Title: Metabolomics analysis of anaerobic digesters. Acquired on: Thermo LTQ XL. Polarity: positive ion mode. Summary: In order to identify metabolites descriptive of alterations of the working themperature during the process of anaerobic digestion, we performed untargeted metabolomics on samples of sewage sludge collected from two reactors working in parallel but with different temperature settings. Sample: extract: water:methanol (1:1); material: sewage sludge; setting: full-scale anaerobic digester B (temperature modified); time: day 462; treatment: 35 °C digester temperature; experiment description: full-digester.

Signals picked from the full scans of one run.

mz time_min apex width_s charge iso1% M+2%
64.015 3.73 3.4e5 8 - - -
377.326 3.73 7.8e3 27 - - -
137.043 3.75 1.6e4 7 - - -
152.959 3.75 1.3e4 13 - - -
137.050 3.75 1.1e4 16 - - -
187.144 3.78 1.3e4 17 - - -
263.009 3.79 9.4e3 123 - - -
60.044 3.81 4.0e5 5 - - -
88.075 3.81 3.1e5 8 - - -
136.061 3.81 1.5e5 8 - - -
307.043 3.81 3.8e4 65 1 12 11
83.060 3.81 3.2e4 21 - - -
242.080 3.81 2.3e4 50 - - -
81.044 3.81 1.0e4 37 - - -
123.092 3.83 1.2e4 8 - - -
371.298 3.83 8.0e3 59 - - -
177.032 3.84 2.8e4 35 - - -
270.091 3.84 1.9e4 58 - - -
242.113 3.86 5.7e4 45 1 10 -
227.127 3.86 7.6e3 19 - - -
137.043 3.87 2.5e4 6 - - -
286.108 3.87 1.1e4 26 - - -
274.279 3.87 8.2e3 43 - - -
126.066 3.90 7.5e4 30 - - -
269.088 3.93 2.5e5 64 - - -
199.038 3.93 9.4e3 44 - - -
131.081 3.95 7.9e3 36 - - -
328.321 3.96 1.6e4 56 - - -
284.099 3.96 8.4e3 26 - - -
60.044 3.98 4.1e5 8 - - -
59.060 3.98 3.1e5 18 - - -
123.091 3.98 1.8e4 56 - - -
64.015 4.00 4.3e5 19 - - -
88.075 4.00 3.3e5 10 - - -
226.180 4.03 2.1e4 9 - - -
272.258 4.03 9.2e3 17 - - -
356.352 4.03 8.4e3 54 - - -
244.190 4.06 5.5e4 15 1 13 -
330.336 4.06 1.8e4 84 - - -
99.055 4.06 8.0e3 13 - - -
113.071 4.06 7.7e3 16 - - -
60.044 4.07 3.8e5 8 - - -
64.015 4.07 3.4e5 6 - - -
88.075 4.07 3.0e5 4 - - -
111.066 4.07 1.9e4 17 - - -
123.091 4.07 1.6e4 4 - - -
118.086 4.07 1.3e4 6 - - -
88.075 4.12 3.4e5 5 - - -
59.060 4.13 2.5e5 5 - - -
164.110 4.13 1.6e5 4 - - -
276.280 4.13 9.8e3 30 - - -
268.099 4.13 8.1e3 10 - - -
64.015 4.15 3.6e5 5 - - -
269.107 4.15 1.1e4 12 - - -
161.091 4.17 1.1e4 34 - - -
274.279 4.18 1.1e4 15 - - -
228.195 4.20 8.7e3 33 - - -
166.974 4.21 1.2e4 11 - - -
230.175 4.21 7.9e3 7 - - -
88.075 4.23 3.1e5 10 - - -
59.060 4.23 2.8e5 8 - - -
152.959 4.23 1.4e4 9 - - -
105.042 4.23 1.2e4 61 - - -
142.016 4.24 3.6e4 87 - - -
165.113 4.27 1.3e4 6 - - -
64.015 4.29 2.8e5 5 - - -
388.254 4.29 2.7e4 64 - - -
286.106 4.29 1.2e4 31 - - -
195.122 4.29 1.1e4 20 - - -
113.071 4.29 1.0e4 14 - - -
286.105 4.30 8.4e3 7 - - -
325.073 4.30 8.2e3 30 - - -
59.060 4.32 2.8e5 6 1 2 -
164.110 4.34 2.1e5 21 - - -
286.120 4.34 9.5e3 15 - - -
168.068 4.34 8.6e3 10 - - -
60.044 4.38 4.0e5 16 - - -
230.247 4.38 7.7e3 53 - - -
59.060 4.40 3.0e5 9 - - -
144.982 4.40 1.8e5 113 - - -
88.075 4.41 3.3e5 13 - - -
159.043 4.41 6.2e4 71 - - -
143.081 4.43 1.3e4 84 - - -
114.091 4.43 1.2e4 15 - - -
168.122 4.43 7.7e3 19 - - -
274.267 4.44 9.0e3 40 - - -
288.117 4.44 8.4e3 24 - - -
60.044 4.46 3.7e5 7 - - -
81.987 4.46 3.9e4 24 - - -
165.113 4.46 1.1e4 6 - - -
266.088 4.46 1.1e4 29 - - -
82.052 4.46 9.5e3 7 - - -
242.080 4.48 2.4e4 44 - - -
114.091 4.48 1.4e4 46 - - -
279.159 4.51 1.1e4 25 - - -
111.066 4.54 1.4e4 27 - - -
112.895 4.54 1.3e4 9 - - -
372.036 4.54 1.3e4 8 - - -
64.015 4.55 4.2e5 9 - - -
60.044 4.55 3.4e5 7 - - -
